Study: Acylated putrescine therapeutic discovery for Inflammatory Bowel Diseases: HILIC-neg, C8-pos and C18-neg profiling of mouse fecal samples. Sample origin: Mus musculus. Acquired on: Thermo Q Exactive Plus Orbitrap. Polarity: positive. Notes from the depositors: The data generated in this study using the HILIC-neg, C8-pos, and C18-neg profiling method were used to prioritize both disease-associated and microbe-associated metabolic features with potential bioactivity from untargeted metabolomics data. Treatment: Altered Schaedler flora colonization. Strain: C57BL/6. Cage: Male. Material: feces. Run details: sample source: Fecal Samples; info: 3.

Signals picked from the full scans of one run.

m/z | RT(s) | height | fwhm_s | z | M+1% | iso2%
615.455 | 393 | 3.9e5 | 5 | - | - | -
435.325 | 393 | 3.1e5 | 3 | - | - | -
313.310 | 393 | 2.2e5 | 4 | - | - | -
432.392 | 393 | 4.9e5 | 3 | - | - | -
471.300 | 393 | 3.3e5 | 3 | - | - | -
414.382 | 393 | 2.4e5 | 3 | - | - | -
795.669 | 393 | 1.3e6 | 3 | 1 | 56 | 14
418.389 | 393 | 1.2e6 | 4 | 1 | 28 | -
629.795 | 393 | 4.3e5 | 5 | - | - | -
827.638 | 393 | 2.4e5 | 5 | - | - | -
425.303 | 393 | 1.1e6 | 5 | 1 | 32 | -
410.318 | 393 | 9.8e5 | 8 | - | - | -
428.352 | 393 | 7.3e5 | 7 | 1 | 31 | -
444.385 | 394 | 4.6e5 | 4 | 1 | 29 | -
639.126 | 394 | 3.7e5 | 6 | - | - | -
600.779 | 394 | 3.6e5 | 5 | - | - | -
630.464 | 394 | 2.3e5 | 2 | - | - | -
668.477 | 394 | 3.4e5 | 5 | 3 | 104 | -
654.136 | 394 | 3.9e5 | 7 | - | - | -
971.753 | 395 | 8.6e5 | 3 | 1 | 57 | 27
615.120 | 395 | 4.2e5 | 5 | - | - | -
585.769 | 395 | 3.0e5 | 10 | - | - | -
592.494 | 395 | 2.4e5 | 30 | - | - | -
601.114 | 395 | 2.3e5 | 6 | - | - | -
654.471 | 395 | 2.2e5 | 6 | - | - | -
922.748 | 395 | 9.0e5 | 5 | 1 | 59 | 22
737.531 | 395 | 2.6e5 | 3 | - | - | -
279.232 | 395 | 2.5e5 | 7 | - | - | -
520.378 | 395 | 2.6e5 | 4 | 1 | 39 | -
599.447 | 395 | 2.3e5 | 4 | - | - | -
653.802 | 395 | 3.9e5 | 7 | - | - | -
869.637 | 395 | 2.4e5 | 6 | - | - | -
722.520 | 395 | 2.3e5 | 6 | - | - | -
281.248 | 396 | 9.1e5 | 4 | 1 | 20 | -
263.237 | 396 | 7.8e5 | 4 | 1 | 22 | -
798.496 | 396 | 7.2e5 | 5 | 1 | 48 | -
601.387 | 396 | 6.0e5 | 5 | 1 | 37 | -
600.446 | 396 | 3.7e5 | 5 | - | - | -
575.468 | 396 | 3.4e5 | 24 | - | - | -
624.785 | 396 | 3.2e5 | 5 | - | - | -
397.383 | 396 | 1.2e6 | 5 | 1 | 32 | -
354.337 | 396 | 3.5e5 | 4 | 1 | 25 | -
707.845 | 396 | 3.0e5 | 9 | - | - | -
539.315 | 396 | 2.3e5 | 4 | 1 | 39 | -
870.138 | 396 | 2.3e5 | 6 | - | - | -
546.649 | 396 | 2.3e5 | 6 | - | - | -
345.277 | 397 | 6.3e5 | 4 | - | - | -
427.357 | 397 | 5.1e5 | 9 | - | - | -
722.856 | 397 | 2.4e5 | 7 | 3 | 85 | -
586.104 | 397 | 3.5e5 | 5 | - | - | -
778.633 | 397 | 3.3e5 | 14 | - | - | -
351.323 | 397 | 4.6e5 | 5 | - | - | -
708.180 | 397 | 3.5e5 | 5 | - | - | -
609.776 | 397 | 3.0e5 | 6 | 3 | 102 | -
639.461 | 397 | 2.9e5 | 9 | 3 | 84 | -
847.623 | 397 | 2.2e5 | 8 | 1 | 66 | -
826.112 | 397 | 2.3e5 | 7 | 2 | 70 | -
556.419 | 398 | 2.5e5 | 7 | - | - | -
934.748 | 398 | 2.2e5 | 4 | - | - | -
395.368 | 398 | 8.8e5 | 5 | 1 | 35 | -
411.326 | 398 | 1.2e6 | 6 | 1 | 28 | -
450.358 | 398 | 8.9e5 | 10 | - | - | -
409.312 | 398 | 4.7e5 | 7 | - | - | -
449.282 | 398 | 3.8e5 | 5 | 1 | 26 | -
613.387 | 398 | 3.1e5 | 4 | 1 | 42 | -
432.300 | 398 | 2.6e5 | 5 | - | - | -
708.514 | 398 | 2.2e5 | 6 | - | - | -
442.301 | 398 | 8.9e5 | 10 | 1 | 18 | -
433.308 | 398 | 4.7e5 | 5 | - | - | -
810.496 | 398 | 3.8e5 | 4 | 1 | 51 | -
595.101 | 398 | 3.2e5 | 7 | 3 | 98 | -
825.610 | 398 | 2.8e5 | 6 | 1 | 56 | -
571.094 | 399 | 2.8e5 | 6 | 3 | 98 | -
678.494 | 399 | 4.3e5 | 6 | 3 | 102 | -
477.369 | 399 | 4.0e5 | 8 | - | - | -
421.322 | 399 | 3.5e5 | 10 | - | - | -
693.169 | 399 | 3.2e5 | 7 | 3 | 104 | -
580.760 | 399 | 2.4e5 | 7 | - | - | -
803.597 | 399 | 3.1e5 | 6 | - | - | -
457.272 | 400 | 2.7e5 | 8 | - | - | -
804.099 | 401 | 2.4e5 | 8 | - | - | -
586.435 | 401 | 2.3e5 | 5 | - | - | -
663.819 | 401 | 4.0e5 | 8 | 3 | 118 | -
584.422 | 401 | 2.2e5 | 5 | - | - | -
429.373 | 401 | 1.1e6 | 5 | 1 | 34 | -
425.339 | 401 | 5.5e5 | 4 | 1 | 26 | -
451.355 | 401 | 5.1e5 | 6 | 1 | 34 | -
649.812 | 401 | 2.8e5 | 6 | - | - | -
556.753 | 401 | 2.2e5 | 8 | - | - | -
527.068 | 402 | 4.4e5 | 8 | 1 | 19 | -
782.086 | 402 | 6.9e5 | 10 | 2 | 56 | -
381.334 | 402 | 2.5e5 | 3 | - | - | -
541.743 | 402 | 2.2e5 | 8 | - | - | -
350.342 | 403 | 9.5e5 | 4 | 1 | 26 | -
527.402 | 403 | 3.9e5 | 9 | - | - | -
649.143 | 403 | 3.8e5 | 7 | 3 | 110 | -
673.149 | 403 | 2.4e5 | 7 | - | - | -
781.584 | 404 | 8.0e5 | 11 | - | - | -
634.802 | 404 | 4.1e5 | 8 | 3 | 66 | -
620.126 | 404 | 4.1e5 | 7 | - | - | -
756.877 | 404 | 2.6e5 | 7 | - | - | -
688.159 | 404 | 2.3e5 | 6 | - | - | -
326.342 | 404 | 2.3e5 | 4 | - | - | -
393.316 | 404 | 1.3e6 | 4 | 1 | 30 | -
572.167 | 404 | 2.4e5 | 6 | - | - | -
619.792 | 405 | 4.0e5 | 7 | - | - | -
634.468 | 405 | 3.9e5 | 7 | - | - | -
580.435 | 405 | 8.6e5 | 5 | 1 | 35 | -
598.433 | 405 | 4.3e5 | 4 | - | - | -
673.484 | 405 | 2.5e5 | 8 | - | - | -
742.537 | 405 | 2.4e5 | 6 | - | - | -
538.387 | 405 | 2.4e5 | 5 | - | - | -
756.543 | 405 | 2.2e5 | 6 | 1 | 43 | -
450.431 | 406 | 9.7e5 | 4 | 1 | 34 | 6
591.418 | 406 | 5.6e5 | 16 | 1 | 47 | 16
741.867 | 406 | 2.4e5 | 7 | 3 | 141 | -
620.458 | 406 | 3.6e5 | 7 | - | - | -
658.474 | 406 | 2.6e5 | 8 | 3 | 105 | -
582.474 | 407 | 7.6e5 | 4 | 1 | 37 | 8
643.798 | 407 | 2.7e5 | 6 | 3 | 114 | -
629.457 | 407 | 2.9e5 | 7 | - | - | -
605.116 | 408 | 4.9e5 | 7 | 3 | 93 | -
727.192 | 408 | 3.2e5 | 6 | 3 | 99 | -
624.446 | 408 | 8.9e5 | 4 | 1 | 42 | -
614.782 | 408 | 3.3e5 | 7 | - | - | -
876.644 | 408 | 2.6e5 | 6 | 2 | 99 | -
712.851 | 408 | 5.1e5 | 6 | - | - | -
629.791 | 408 | 2.6e5 | 4 | - | - | -
590.442 | 409 | 4.1e5 | 8 | 3 | 90 | -
539.147 | 409 | 2.3e5 | 6 | 2 | 39 | -
936.763 | 409 | 7.5e5 | 6 | - | - | -
629.123 | 409 | 3.2e5 | 7 | - | - | -
929.706 | 409 | 3.1e5 | 5 | - | - | -
662.402 | 409 | 2.9e5 | 4 | - | - | -
854.631 | 409 | 2.8e5 | 8 | 1 | 77 | -
549.410 | 409 | 2.6e5 | 4 | - | - | -
713.185 | 409 | 3.1e5 | 6 | - | - | -
567.420 | 410 | 9.8e5 | 4 | - | - | -
575.766 | 410 | 5.2e5 | 7 | 3 | 82 | -
352.357 | 410 | 4.4e5 | 4 | 1 | 27 | -
434.335 | 410 | 3.4e5 | 7 | - | - | -
729.387 | 410 | 2.9e5 | 4 | 1 | 43 | -
653.454 | 410 | 1.3e6 | 5 | 1 | 43 | -
424.334 | 410 | 9.1e5 | 4 | - | - | -
608.489 | 410 | 7.3e5 | 5 | 1 | 40 | -
661.399 | 410 | 6.9e5 | 4 | - | - | -
667.416 | 410 | 6.9e5 | 4 | 1 | 36 | -
585.431 | 410 | 6.4e5 | 6 | 1 | 40 | -
937.767 | 410 | 4.7e5 | 6 | 1 | 36 | -
712.516 | 410 | 4.0e5 | 7 | 1 | 35 | -
447.324 | 410 | 3.7e5 | 5 | - | - | -
635.452 | 410 | 3.7e5 | 4 | 1 | 62 | -
855.133 | 410 | 3.4e5 | 7 | 2 | 65 | -
442.368 | 410 | 2.9e5 | 3 | - | - | -
957.738 | 410 | 2.9e5 | 5 | - | - | -
599.772 | 410 | 2.8e5 | 5 | 3 | 87 | -
675.415 | 410 | 2.7e5 | 4 | 1 | 37 | -
606.450 | 410 | 2.7e5 | 5 | 1 | 32 | -
639.439 | 410 | 2.5e5 | 4 | - | - | -
615.116 | 410 | 2.3e5 | 5 | - | - | -
697.841 | 410 | 3.7e5 | 7 | 3 | 175 | -
658.438 | 410 | 2.6e5 | 5 | - | - | -
561.759 | 410 | 2.4e5 | 7 | - | - | -
423.326 | 411 | 7.7e5 | 5 | - | - | -
439.321 | 411 | 2.5e5 | 5 | 1 | 32 | -
433.332 | 411 | 1.0e6 | 8 | - | - | -
455.314 | 411 | 3.1e5 | 11 | 1 | 34 | -
614.448 | 411 | 2.8e5 | 7 | - | - | -
1053.125 | 411 | 2.6e5 | 5 | 2 | 144 | -
657.434 | 411 | 6.2e5 | 5 | - | - | -
832.618 | 411 | 3.6e5 | 8 | 2 | 105 | -
608.690 | 411 | 2.4e5 | 5 | - | - | -
683.165 | 412 | 4.6e5 | 7 | 3 | 113 | -
810.605 | 413 | 9.7e5 | 9 | 2 | 88 | -
413.378 | 413 | 4.6e5 | 4 | 1 | 33 | -
561.090 | 413 | 3.8e5 | 9 | 3 | 84 | -
453.370 | 413 | 8.2e5 | 4 | 1 | 29 | -
546.749 | 413 | 6.3e5 | 10 | 3 | 56 | -
668.490 | 413 | 5.8e5 | 7 | 3 | 94 | -
707.171 | 413 | 2.5e5 | 6 | - | - | -
423.345 | 413 | 2.7e5 | 3 | - | - | -
653.815 | 413 | 5.2e5 | 7 | 3 | 112 | -
399.347 | 413 | 2.4e5 | 5 | - | - | -
776.224 | 413 | 2.2e5 | 7 | - | - | -
677.821 | 414 | 2.3e5 | 6 | - | - | -
546.416 | 415 | 6.3e5 | 9 | - | - | -
654.484 | 415 | 3.2e5 | 9 | - | - | -
639.139 | 415 | 5.3e5 | 8 | 3 | 105 | -
586.677 | 415 | 2.4e5 | 6 | - | - | -
599.447 | 416 | 7.3e5 | 3 | 1 | 48 | 12
928.181 | 416 | 2.4e5 | 7 | - | - | -
439.355 | 416 | 2.5e5 | 7 | 1 | 36 | -
575.670 | 416 | 2.5e5 | 9 | - | - | -
449.154 | 416 | 5.9e5 | 133 | - | - | -
624.798 | 416 | 5.7e5 | 8 | 1 | 16 | -
639.808 | 416 | 4.2e5 | 8 | - | - | -
746.539 | 416 | 3.2e5 | 8 | 1 | 37 | -
663.480 | 416 | 3.0e5 | 6 | 3 | 66 | -
761.215 | 416 | 2.6e5 | 5 | 3 | 126 | -
252.046 | 416 | 2.5e5 | 33 | - | - | -
833.482 | 417 | 2.5e5 | 5 | 1 | 49 | -
564.664 | 417 | 2.4e5 | 8 | - | - | -
746.874 | 417 | 3.3e5 | 7 | 3 | 68 | -
625.133 | 417 | 3.5e5 | 8 | - | - | -
553.657 | 417 | 2.6e5 | 6 | 2 | 36 | -
610.457 | 418 | 3.4e5 | 8 | - | - | -
663.146 | 418 | 2.6e5 | 6 | 1 | 33 | -
463.379 | 418 | 2.4e5 | 7 | 1 | 30 | -
553.407 | 418 | 2.2e5 | 6 | - | - | -
610.123 | 418 | 6.5e5 | 7 | - | - | -
516.478 | 418 | 4.3e5 | 4 | 1 | 38 | -
731.864 | 418 | 4.2e5 | 7 | 3 | 110 | -
648.470 | 418 | 2.8e5 | 8 | 3 | 96 | -
905.666 | 418 | 2.4e5 | 8 | 2 | 106 | -
624.465 | 418 | 5.4e5 | 8 | - | - | -
634.130 | 419 | 3.0e5 | 9 | - | - | -
682.578 | 419 | 3.5e5 | 5 | 1 | 59 | -
884.154 | 419 | 3.3e5 | 9 | - | - | -
732.533 | 419 | 3.2e5 | 6 | - | - | -
397.347 | 419 | 1.2e6 | 4 | 1 | 31 | -
400.379 | 419 | 7.8e5 | 5 | 1 | 27 | -
609.788 | 419 | 6.0e5 | 9 | - | - | -
405.334 | 419 | 2.7e5 | 4 | - | - | -
419.329 | 419 | 2.5e5 | 4 | - | - | -
365.339 | 420 | 4.4e5 | 6 | - | - | -
633.795 | 420 | 2.9e5 | 7 | - | - | -
883.653 | 420 | 2.9e5 | 7 | 1 | 60 | -
717.188 | 420 | 4.2e5 | 7 | 3 | 111 | -
595.448 | 421 | 6.0e5 | 8 | - | - | -
531.393 | 421 | 2.6e5 | 2 | - | - | -
619.120 | 421 | 2.6e5 | 8 | - | - | -
634.462 | 421 | 2.5e5 | 6 | - | - | -
687.837 | 421 | 6.3e5 | 7 | - | - | -
702.847 | 421 | 5.5e5 | 7 | - | - | -
580.438 | 421 | 5.4e5 | 9 | - | - | -
595.782 | 421 | 2.9e5 | 8 | - | - | -
393.334 | 421 | 1.2e6 | 3 | 1 | 25 | -
814.527 | 421 | 6.3e5 | 4 | 1 | 48 | 18
862.141 | 421 | 3.6e5 | 9 | 2 | 69 | -
371.352 | 421 | 2.7e5 | 3 | - | - | -
612.194 | 421 | 2.3e5 | 7 | 2 | 55 | -
595.113 | 421 | 6.2e5 | 9 | - | - | -
617.418 | 421 | 5.4e5 | 4 | 1 | 46 | -
383.331 | 421 | 5.0e5 | 6 | 1 | 30 | -
399.399 | 421 | 3.7e5 | 4 | 1 | 32 | -
755.561 | 421 | 2.9e5 | 5 | - | - | -
615.369 | 421 | 2.3e5 | 11 | 1 | 47 | -
421.383 | 422 | 8.8e5 | 5 | 1 | 34 | -
702.513 | 422 | 5.2e5 | 7 | - | - | -
580.772 | 422 | 5.1e5 | 9 | 3 | 61 | -
404.410 | 422 | 4.8e5 | 4 | 1 | 30 | -
688.506 | 422 | 4.3e5 | 7 | - | - | -
703.181 | 422 | 4.1e5 | 7 | - | - | -
579.462 | 422 | 3.7e5 | 4 | - | - | -
973.805 | 422 | 3.5e5 | 3 | 1 | 77 | 24
732.685 | 422 | 3.2e5 | 4 | 1 | 49 | -
619.455 | 422 | 2.7e5 | 7 | - | - | -
542.400 | 422 | 2.3e5 | 6 | - | - | -
608.433 | 422 | 7.0e5 | 4 | 1 | 35 | -
861.639 | 422 | 3.9e5 | 8 | - | - | -
692.469 | 422 | 2.6e5 | 5 | 1 | 48 | -
795.572 | 422 | 2.9e5 | 6 | - | - | -
688.172 | 422 | 6.8e5 | 8 | - | - | -
673.162 | 423 | 6.3e5 | 8 | 1 | 33 | -
411.324 | 423 | 3.7e5 | 5 | 1 | 32 | -
601.188 | 423 | 2.9e5 | 7 | - | - | -
688.841 | 423 | 2.3e5 | 7 | - | - | -
566.097 | 423 | 9.3e5 | 9 | 3 | 55 | -
575.423 | 423 | 3.7e5 | 5 | - | - | -
505.405 | 423 | 3.4e5 | 4 | - | - | -
781.231 | 424 | 2.4e5 | 7 | - | - | -
795.237 | 424 | 2.3e5 | 7 | - | - | -
325.310 | 424 | 3.5e5 | 4 | 1 | 21 | -
447.384 | 424 | 3.3e5 | 4 | 1 | 38 | -
565.762 | 424 | 1.0e6 | 10 | - | - | -
371.400 | 424 | 6.3e5 | 4 | 1 | 29 | -
673.831 | 424 | 4.6e5 | 7 | - | - | -
553.441 | 424 | 2.9e5 | 4 | 1 | 39 | -
283.263 | 424 | 2.6e5 | 5 | - | - | -
600.937 | 424 | 2.4e5 | 7 | - | - | -
658.821 | 424 | 8.0e5 | 8 | - | - | -
469.366 | 424 | 5.9e5 | 4 | 1 | 34 | -
464.411 | 424 | 5.8e5 | 4 | 1 | 36 | -
594.450 | 424 | 2.8e5 | 4 | - | - | -
839.627 | 425 | 9.2e5 | 9 | 2 | 101 | -
673.497 | 425 | 8.2e5 | 8 | - | - | -
934.642 | 425 | 5.7e5 | 3 | 1 | 66 | 20
939.597 | 425 | 4.1e5 | 3 | 1 | 68 | 20
780.897 | 425 | 3.5e5 | 6 | - | - | -
589.930 | 425 | 2.4e5 | 8 | 2 | 104 | -
643.811 | 426 | 7.4e5 | 9 | 3 | 103 | -
658.487 | 426 | 7.1e5 | 8 | 1 | 32 | -
659.155 | 426 | 5.2e5 | 7 | - | - | -
765.886 | 426 | 3.8e5 | 5 | 3 | 91 | -
590.181 | 426 | 2.8e5 | 7 | 2 | 48 | -
578.924 | 426 | 3.2e5 | 5 | 2 | 78 | -
780.562 | 426 | 2.8e5 | 6 | - | - | -
579.174 | 426 | 3.5e5 | 6 | - | - | -
751.211 | 427 | 4.1e5 | 8 | - | - | -
409.347 | 427 | 3.5e5 | 6 | 1 | 34 | -
697.503 | 427 | 2.2e5 | 6 | - | - | -
498.347 | 427 | 3.5e5 | 10 | - | - | -
751.880 | 427 | 3.3e5 | 7 | - | - | -
522.393 | 427 | 3.1e5 | 4 | - | - | -
682.493 | 427 | 2.3e5 | 8 | - | - | -
667.817 | 427 | 2.3e5 | 9 | 3 | 125 | -
629.805 | 428 | 5.0e5 | 8 | - | - | -
467.387 | 428 | 5.0e5 | 5 | 1 | 43 | -
751.546 | 428 | 4.7e5 | 7 | - | - | -
934.687 | 428 | 3.0e5 | 7 | 2 | 104 | -
419.350 | 428 | 2.6e5 | 5 | - | - | -
557.161 | 428 | 4.5e5 | 4 | - | - | -
567.917 | 428 | 3.3e5 | 5 | - | - | -
568.168 | 429 | 3.2e5 | 7 | 2 | 47 | -
682.827 | 429 | 2.4e5 | 7 | - | - | -
397.416 | 429 | 6.6e5 | 4 | 1 | 29 | -
528.500 | 429 | 3.0e5 | 3 | 1 | 34 | -
630.139 | 429 | 2.5e5 | 9 | - | - | -
637.711 | 429 | 2.5e5 | 5 | - | - | -
416.410 | 429 | 1.3e6 | 5 | 1 | 26 | -
399.384 | 429 | 1.0e6 | 5 | 1 | 28 | -
737.204 | 429 | 4.1e5 | 7 | - | - | -
722.529 | 429 | 3.9e5 | 8 | - | - | -
722.863 | 429 | 2.4e5 | 6 | - | - | -
629.136 | 429 | 8.5e5 | 9 | 3 | 104 | -
913.175 | 429 | 3.9e5 | 7 | 1 | 27 | -
545.904 | 429 | 2.7e5 | 7 | - | - | -
534.897 | 429 | 2.7e5 | 6 | - | - | -
556.910 | 430 | 2.8e5 | 6 | 2 | 87 | -
614.460 | 430 | 9.2e5 | 7 | 3 | 97 | -
736.535 | 431 | 4.8e5 | 7 | 3 | 110 | -
638.467 | 431 | 3.0e5 | 8 | 3 | 92 | -
626.705 | 431 | 2.9e5 | 6 | - | - | -
707.853 | 431 | 5.1e5 | 7 | - | - | -
890.660 | 431 | 4.7e5 | 8 | 2 | 97 | -
600.119 | 431 | 7.0e5 | 9 | 3 | 90 | -
721.860 | 431 | 5.3e5 | 8 | 3 | 120 | -
453.370 | 431 | 4.9e5 | 9 | 1 | 36 | -
912.674 | 431 | 4.0e5 | 7 | - | - | -
653.142 | 431 | 2.8e5 | 8 | 3 | 110 | -
615.949 | 431 | 2.7e5 | 5 | - | - | -
407.329 | 431 | 5.1e5 | 4 | 1 | 27 | -
546.155 | 431 | 3.1e5 | 7 | - | - | -
546.404 | 431 | 2.6e5 | 6 | - | - | -
626.454 | 431 | 2.3e5 | 5 | 2 | 92 | -
535.398 | 432 | 2.3e5 | 7 | - | - | -
604.691 | 432 | 3.5e5 | 7 | - | - | -
599.785 | 432 | 7.9e5 | 9 | - | - | -
707.185 | 432 | 6.7e5 | 7 | 3 | 121 | -
615.698 | 432 | 3.6e5 | 6 | 2 | 40 | -
453.334 | 432 | 3.5e5 | 4 | 1 | 30 | -
446.421 | 432 | 2.6e5 | 3 | 1 | 33 | -
548.408 | 432 | 2.5e5 | 4 | - | - | -
814.919 | 432 | 2.2e5 | 6 | 3 | 91 | -
552.429 | 432 | 4.8e5 | 5 | 1 | 22 | -
397.368 | 433 | 4.2e5 | 4 | 1 | 35 | -
693.512 | 433 | 3.0e5 | 5 | - | - | -
506.400 | 433 | 2.4e5 | 4 | 1 | 52 | -
708.188 | 433 | 2.6e5 | 9 | - | - | -
416.381 | 433 | 4.3e5 | 4 | 1 | 19 | -
799.909 | 433 | 2.5e5 | 7 | 3 | 106 | -
585.110 | 433 | 1.3e6 | 10 | 3 | 100 | -
561.416 | 433 | 3.8e5 | 5 | 1 | 38 | -
535.148 | 433 | 2.7e5 | 6 | - | - | -
397.347 | 434 | 9.8e5 | 4 | 1 | 30 | -
868.648 | 434 | 8.8e5 | 9 | 1 | 62 | -
397.383 | 434 | 3.2e5 | 5 | 1 | 28 | -
524.141 | 434 | 2.4e5 | 7 | - | - | -
677.834 | 434 | 8.2e5 | 9 | - | - | -
692.509 | 434 | 7.0e5 | 9 | 3 | 120 | -
523.891 | 434 | 2.6e5 | 5 | - | - | -
604.438 | 434 | 2.6e5 | 3 | 2 | 111 | -
569.416 | 435 | 4.8e5 | 3 | 1 | 50 | -
678.168 | 435 | 9.6e5 | 9 | 3 | 71 | -
869.149 | 435 | 9.4e5 | 9 | - | - | -
785.234 | 435 | 3.5e5 | 5 | 3 | 122 | -
664.162 | 435 | 3.3e5 | 6 | - | - | -
663.827 | 436 | 8.2e5 | 8 | - | - | -
800.578 | 436 | 2.8e5 | 7 | - | - | -
593.685 | 436 | 4.3e5 | 6 | 2 | 36 | -
582.678 | 436 | 4.1e5 | 6 | 2 | 63 | -
702.175 | 436 | 2.4e5 | 7 | 3 | 67 | -
663.158 | 436 | 9.6e5 | 8 | 3 | 101 | -
599.447 | 436 | 8.0e5 | 8 | - | - | -
478.426 | 436 | 7.3e5 | 4 | 1 | 31 | -
682.449 | 436 | 5.5e5 | 4 | 1 | 41 | -
770.558 | 436 | 3.8e5 | 8 | - | - | -
593.435 | 436 | 3.0e5 | 6 | 2 | 94 | -
985.722 | 436 | 2.9e5 | 6 | 2 | 84 | -
485.340 | 436 | 2.4e5 | 4 | 1 | 37 | -
568.428 | 437 | 1.1e6 | 8 | - | - | -
648.483 | 437 | 9.8e5 | 9 | 3 | 107 | -
653.455 | 437 | 4.3e5 | 5 | 1 | 48 | -
582.929 | 437 | 3.3e5 | 6 | - | - | -
756.886 | 437 | 2.4e5 | 7 | - | - | -
379.355 | 437 | 2.4e5 | 4 | - | - | -
770.893 | 437 | 4.8e5 | 7 | - | - | -
560.414 | 437 | 3.2e5 | 7 | - | - | -
447.347 | 438 | 1.1e6 | 5 | 1 | 33 | -
469.330 | 438 | 5.1e5 | 5 | 1 | 35 | -
